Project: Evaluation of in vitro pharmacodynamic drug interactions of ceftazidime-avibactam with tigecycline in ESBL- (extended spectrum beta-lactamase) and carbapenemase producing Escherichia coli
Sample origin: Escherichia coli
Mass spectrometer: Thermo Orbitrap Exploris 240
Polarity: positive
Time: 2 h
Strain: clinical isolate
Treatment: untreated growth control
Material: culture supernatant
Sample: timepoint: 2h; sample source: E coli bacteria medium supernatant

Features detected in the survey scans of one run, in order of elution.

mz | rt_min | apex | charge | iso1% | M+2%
379.2312 | 10.18 | 5.1e5 | - | - | -
104.0704 | 10.20 | 4.0e6 | - | - | -
345.2492 | 10.20 | 1.6e6 | 1 | 25 | -
457.2399 | 10.20 | 1.5e6 | 1 | 17 | -
561.7979 | 10.20 | 8.6e5 | - | - | -
167.0894 | 10.20 | 7.3e5 | - | - | -
410.1552 | 10.20 | 5.5e5 | - | - | -
568.2716 | 10.23 | 3.1e6 | 1 | 25 | 6
270.1809 | 10.23 | 2.7e6 | 1 | 14 | -
291.1423 | 10.23 | 1.9e6 | - | - | -
269.1679 | 10.24 | 1.7e6 | - | - | -
346.0543 | 10.24 | 6.8e5 | - | - | -
562.2993 | 10.24 | 5.9e5 | - | - | -
354.2132 | 10.24 | 5.5e5 | - | - | -
681.3188 | 10.24 | 4.8e5 | 1 | 30 | -
390.1867 | 10.26 | 2.3e6 | 1 | 18 | -
484.2031 | 10.26 | 5.0e5 | - | - | -
272.1349 | 10.29 | 3.2e6 | 1 | 11 | -
251.1500 | 10.29 | 3.1e6 | 1 | 13 | -
156.0766 | 10.29 | 2.5e6 | 1 | 8 | -
270.1576 | 10.29 | 2.5e6 | 1 | 7 | 6
412.1838 | 10.29 | 7.4e5 | 1 | 29 | -
331.1607 | 10.29 | 7.1e5 | - | - | -
110.0711 | 10.29 | 6.0e5 | - | - | -
67.2906 | 10.29 | 4.8e5 | - | - | -
555.2287 | 10.30 | 9.7e5 | 1 | 27 | -
568.2595 | 10.30 | 7.0e5 | 1 | 27 | -
329.1815 | 10.32 | 5.3e5 | - | - | -
228.4176 | 10.32 | 5.0e5 | - | - | -
502.2499 | 10.34 | 3.0e6 | 1 | 19 | 6
578.2656 | 10.34 | 1.9e6 | 1 | 29 | -
246.1099 | 10.34 | 1.5e6 | - | - | -
515.2815 | 10.34 | 1.5e6 | 1 | 20 | -
70.0637 | 10.34 | 1.2e6 | - | - | -
516.3131 | 10.34 | 1.2e6 | 1 | 22 | -
591.2972 | 10.34 | 1.2e6 | 1 | 24 | -
356.1423 | 10.34 | 6.4e5 | 1 | 20 | -
148.0602 | 10.34 | 6.0e5 | - | - | -
61.2786 | 10.34 | 5.0e5 | - | - | -
600.2170 | 10.34 | 5.0e5 | 1 | 38 | -
489.2184 | 10.35 | 1.7e6 | 1 | 23 | -
267.0948 | 10.35 | 1.2e6 | 1 | 18 | -
755.3549 | 10.35 | 9.6e5 | 1 | 41 | -
112.0867 | 10.35 | 5.5e5 | - | - | -
343.1720 | 10.35 | 5.4e5 | - | - | -
159.1126 | 10.35 | 5.1e5 | - | - | -
460.3123 | 10.37 | 5.6e6 | 1 | 25 | 4
72.0806 | 10.37 | 3.7e6 | - | - | -
536.3070 | 10.37 | 9.0e5 | 1 | 27 | -
420.1848 | 10.38 | 6.3e5 | - | - | -
475.2393 | 10.40 | 1.2e6 | 1 | 25 | -
604.2811 | 10.40 | 8.2e5 | - | - | -
199.0824 | 10.40 | 5.5e5 | - | - | -
365.2178 | 10.40 | 4.8e5 | 1 | 29 | -
428.2102 | 10.40 | 4.8e5 | 2 | 51 | -
150.0581 | 10.41 | 3.4e6 | - | - | -
455.3055 | 10.41 | 2.3e6 | - | - | -
256.1653 | 10.41 | 2.1e6 | 1 | 15 | -
525.3387 | 10.41 | 2.0e6 | 1 | 31 | -
120.0806 | 10.41 | 1.8e6 | - | - | -
428.2863 | 10.41 | 8.8e5 | - | - | -
318.1655 | 10.41 | 7.2e5 | 1 | 20 | -
361.1714 | 10.41 | 6.1e5 | - | - | -
166.0860 | 10.43 | 5.9e6 | - | - | -
72.0806 | 10.43 | 4.0e6 | - | - | -
409.2553 | 10.43 | 5.1e5 | 1 | 20 | -
323.1839 | 10.44 | 1.2e6 | - | - | -
244.1289 | 10.46 | 3.2e6 | - | - | -
586.2822 | 10.46 | 2.6e6 | 1 | 24 | 7
372.1874 | 10.46 | 9.0e5 | 1 | 20 | -
258.1559 | 10.46 | 8.1e5 | 1 | 12 | -
608.2642 | 10.46 | 4.9e5 | 1 | 40 | -
168.0765 | 10.47 | 3.6e6 | 1 | 9 | -
227.6547 | 10.47 | 9.5e5 | 2 | 24 | -
460.2331 | 10.47 | 8.0e5 | 1 | 24 | -
485.2347 | 10.47 | 4.9e5 | - | - | -
384.1874 | 10.49 | 2.3e6 | 1 | 17 | -
229.1293 | 10.49 | 1.5e6 | 1 | 11 | -
467.2607 | 10.49 | 1.1e6 | 1 | 23 | -
430.1929 | 10.49 | 5.0e5 | 1 | 19 | -
506.2239 | 10.49 | 4.9e5 | - | - | -
227.1024 | 10.50 | 2.1e6 | 1 | 11 | -
244.1654 | 10.50 | 6.7e5 | - | - | -
230.1497 | 10.52 | 7.8e5 | - | - | -
147.0762 | 10.54 | 2.3e6 | 1 | 7 | -
293.1129 | 10.54 | 1.5e6 | 1 | 18 | -
275.1348 | 10.54 | 9.6e5 | 1 | 18 | -
90.0548 | 10.55 | 3.0e6 | - | - | -
511.3232 | 10.55 | 6.8e5 | 1 | 35 | -
230.1134 | 10.55 | 6.1e5 | - | - | -
346.1606 | 10.55 | 5.2e5 | - | - | -
237.0901 | 10.57 | 1.5e6 | 1 | 8 | -
520.2760 | 10.57 | 8.4e5 | 1 | 34 | -
458.2969 | 10.57 | 6.6e5 | 1 | 28 | -
359.2650 | 10.58 | 7.6e5 | 1 | 25 | -
581.8135 | 10.58 | 7.2e5 | 2 | 65 | -
556.2718 | 10.58 | 7.2e5 | 1 | 24 | -
166.0860 | 10.60 | 5.8e6 | - | - | -
414.1980 | 10.60 | 8.5e5 | 1 | 18 | -
562.2709 | 10.60 | 8.0e5 | 1 | 29 | -
358.1718 | 10.63 | 4.8e5 | - | - | -
345.2241 | 10.64 | 1.3e6 | 1 | 15 | -
166.0860 | 10.67 | 6.0e6 | - | - | -
118.0861 | 10.67 | 4.5e6 | - | - | -
72.0806 | 10.67 | 4.0e6 | - | - | -
176.1027 | 10.67 | 1.4e6 | - | - | -
495.2668 | 10.67 | 4.9e5 | 1 | 45 | -
323.1839 | 10.69 | 1.3e6 | 1 | 12 | -
609.3818 | 10.69 | 7.6e5 | 1 | 35 | -
72.0512 | 10.69 | 5.9e5 | - | - | -
612.2979 | 10.69 | 5.8e5 | 1 | 27 | -
289.1999 | 10.71 | 4.4e6 | - | - | -
575.3977 | 10.71 | 1.2e6 | 1 | 24 | -
70.0638 | 10.71 | 1.1e6 | - | - | -
334.1604 | 10.71 | 9.0e5 | - | - | -
310.1844 | 10.71 | 7.3e5 | - | - | -
86.0963 | 10.72 | 6.6e6 | - | - | -
362.1553 | 10.72 | 7.3e5 | - | - | -
72.0806 | 10.74 | 3.4e6 | - | - | -
272.1349 | 10.74 | 8.8e5 | - | - | -
176.1027 | 10.75 | 3.8e6 | 1 | 6 | -
159.0762 | 10.75 | 2.9e6 | 1 | 8 | -
203.1500 | 10.75 | 2.2e6 | 1 | 9 | -
90.0548 | 10.75 | 2.2e6 | - | - | -
288.1919 | 10.75 | 1.7e6 | 1 | 10 | -
288.2109 | 10.75 | 1.5e6 | - | - | -
189.0868 | 10.75 | 1.0e6 | - | - | -
288.2162 | 10.75 | 8.4e5 | - | - | -
260.1861 | 10.75 | 7.2e5 | - | - | -
198.0847 | 10.75 | 5.7e5 | - | - | -
290.2091 | 10.77 | 9.5e5 | - | - | -
376.1709 | 10.77 | 7.2e5 | 1 | 23 | -
84.0806 | 10.77 | 6.5e5 | - | - | -
259.2125 | 10.77 | 5.0e5 | - | - | -
120.0806 | 10.78 | 1.8e6 | - | - | -
658.4349 | 10.78 | 4.8e5 | 1 | 34 | -
274.1871 | 10.80 | 4.4e6 | 1 | 12 | -
603.3336 | 10.80 | 3.0e6 | 1 | 34 | 8
519.3858 | 10.80 | 8.7e5 | 1 | 23 | -
467.2606 | 10.81 | 8.1e5 | 1 | 25 | -
260.2036 | 10.81 | 7.8e5 | - | - | -
104.0704 | 10.83 | 3.6e6 | - | - | -
372.2367 | 10.83 | 8.9e5 | - | - | -
72.0806 | 10.84 | 3.6e6 | - | - | -
428.2610 | 10.84 | 1.4e6 | 1 | 26 | -
562.2709 | 10.84 | 4.9e5 | - | - | -
330.1768 | 10.86 | 1.6e6 | 1 | 14 | -
403.2294 | 10.86 | 1.2e6 | 1 | 23 | -
290.2091 | 10.86 | 1.2e6 | - | - | -
744.3509 | 10.86 | 7.6e5 | - | - | -
359.2397 | 10.86 | 7.3e5 | - | - | -
457.2399 | 10.87 | 4.1e6 | 1 | 19 | -
346.1829 | 10.87 | 1.5e6 | - | - | -
414.1978 | 10.89 | 8.5e5 | 1 | 28 | -
148.0541 | 10.89 | 7.1e5 | - | - | -
267.1006 | 10.91 | 3.7e6 | 1 | 9 | -
343.1719 | 10.91 | 2.2e6 | 1 | 16 | -
148.0350 | 10.91 | 9.1e5 | - | - | -
148.0842 | 10.91 | 6.9e5 | - | - | -
290.1343 | 10.91 | 5.3e5 | - | - | -
556.3192 | 10.92 | 1.6e6 | 1 | 20 | -
153.0770 | 10.92 | 1.3e6 | - | - | -
297.1076 | 10.92 | 1.1e6 | - | - | -
148.0658 | 10.92 | 1.1e6 | - | - | -
85.0282 | 10.92 | 8.0e5 | - | - | -
218.1245 | 10.94 | 3.5e6 | 1 | 10 | -
131.0337 | 10.94 | 1.5e6 | - | - | -
228.4159 | 10.94 | 6.3e5 | - | - | -
375.2234 | 10.95 | 1.7e6 | 1 | 18 | -
476.2820 | 10.95 | 1.5e6 | 1 | 27 | -
290.2096 | 10.95 | 8.4e5 | - | - | -
451.2656 | 10.95 | 7.8e5 | - | - | -
301.1502 | 10.95 | 5.8e5 | - | - | -
261.1938 | 10.97 | 2.5e6 | 1 | 14 | -
295.1780 | 10.97 | 8.4e5 | - | - | -
277.1545 | 10.97 | 7.8e5 | - | - | -
228.4183 | 10.97 | 6.0e5 | - | - | -
148.0644 | 10.98 | 2.1e6 | - | - | -
129.1021 | 10.98 | 1.9e6 | - | - | -
84.0791 | 10.98 | 1.6e6 | - | - | -
84.0806 | 10.98 | 1.2e6 | - | - | -
244.1290 | 10.98 | 1.2e6 | - | - | -
502.2975 | 10.98 | 8.8e5 | - | - | -
148.0693 | 10.98 | 5.1e5 | - | - | -
243.1701 | 11.00 | 5.7e6 | 1 | 13 | -
72.0806 | 11.00 | 3.1e6 | - | - | -
519.3858 | 11.00 | 1.4e6 | - | - | -
282.1786 | 11.00 | 9.7e5 | - | - | -
65.0496 | 11.00 | 7.3e5 | - | - | -
177.0868 | 11.01 | 1.2e6 | - | - | -
546.2402 | 11.01 | 5.0e5 | - | - | -
528.3134 | 11.03 | 6.0e6 | 1 | 24 | 3
376.1711 | 11.03 | 1.6e6 | 1 | 23 | -
299.0999 | 11.03 | 1.4e6 | 1 | 15 | -
246.1811 | 11.03 | 9.1e5 | - | - | -
361.7006 | 11.03 | 8.5e5 | 2 | 41 | -
748.3719 | 11.03 | 6.8e5 | - | - | -
499.2981 | 11.04 | 4.2e6 | 1 | 20 | 4
488.3074 | 11.04 | 1.5e6 | 1 | 24 | -
456.2084 | 11.04 | 1.0e6 | - | - | -
